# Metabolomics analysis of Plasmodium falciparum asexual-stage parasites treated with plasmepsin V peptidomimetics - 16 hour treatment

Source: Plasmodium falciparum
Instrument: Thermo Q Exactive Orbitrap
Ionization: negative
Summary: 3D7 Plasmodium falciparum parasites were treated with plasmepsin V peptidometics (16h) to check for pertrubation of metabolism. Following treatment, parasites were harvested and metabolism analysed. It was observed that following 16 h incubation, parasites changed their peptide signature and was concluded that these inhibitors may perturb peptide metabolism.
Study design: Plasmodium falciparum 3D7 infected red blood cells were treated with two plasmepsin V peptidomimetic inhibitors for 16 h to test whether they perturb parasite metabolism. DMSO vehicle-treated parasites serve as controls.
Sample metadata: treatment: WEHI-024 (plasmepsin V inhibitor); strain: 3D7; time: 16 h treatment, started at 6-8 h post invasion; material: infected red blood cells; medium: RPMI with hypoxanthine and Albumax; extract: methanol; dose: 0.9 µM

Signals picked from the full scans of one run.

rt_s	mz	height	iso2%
427	228.969	5.8e4	-
428	557.842	7.7e4	-
428	695.467	6.5e4	-
428	193.123	6.2e4	-
428	108.996	6.1e4	-
428	141.982	5.3e4	-
428	173.007	4.8e4	-
429	1098.656	1.4e5	-
429	736.799	8.1e4	-
429	648.119	7.9e4	-
429	738.115	6.6e4	-
430	663.807	1.2e5	-
430	281.249	7.2e4	-
430	792.244	6.0e4	-
430	548.825	6.0e4	-
430	928.720	5.4e4	-
430	789.785	5.4e4	-
430	282.940	4.6e4	-
431	100.973	4.1e4	-
432	117.929	5.2e4	-
432	163.964	5.0e4	-
433	826.732	8.1e4	-
433	866.720	7.1e4	-
433	701.517	5.0e4	-
433	146.025	4.3e4	-
433	1037.156	4.2e4	-
434	473.860	1.5e5	-
434	789.406	1.2e5	-
434	758.773	1.0e5	-
434	727.781	6.6e4	-
434	845.231	6.6e4	-
434	560.817	5.9e4	-
434	944.023	4.8e4	-
435	284.268	8.6e4	-
435	1142.618	5.8e4	-
436	568.833	1.9e5	-
437	122.977	5.7e4	-
437	122.952	4.6e4	-
437	906.737	4.2e4	-
437	904.556	4.1e4	-
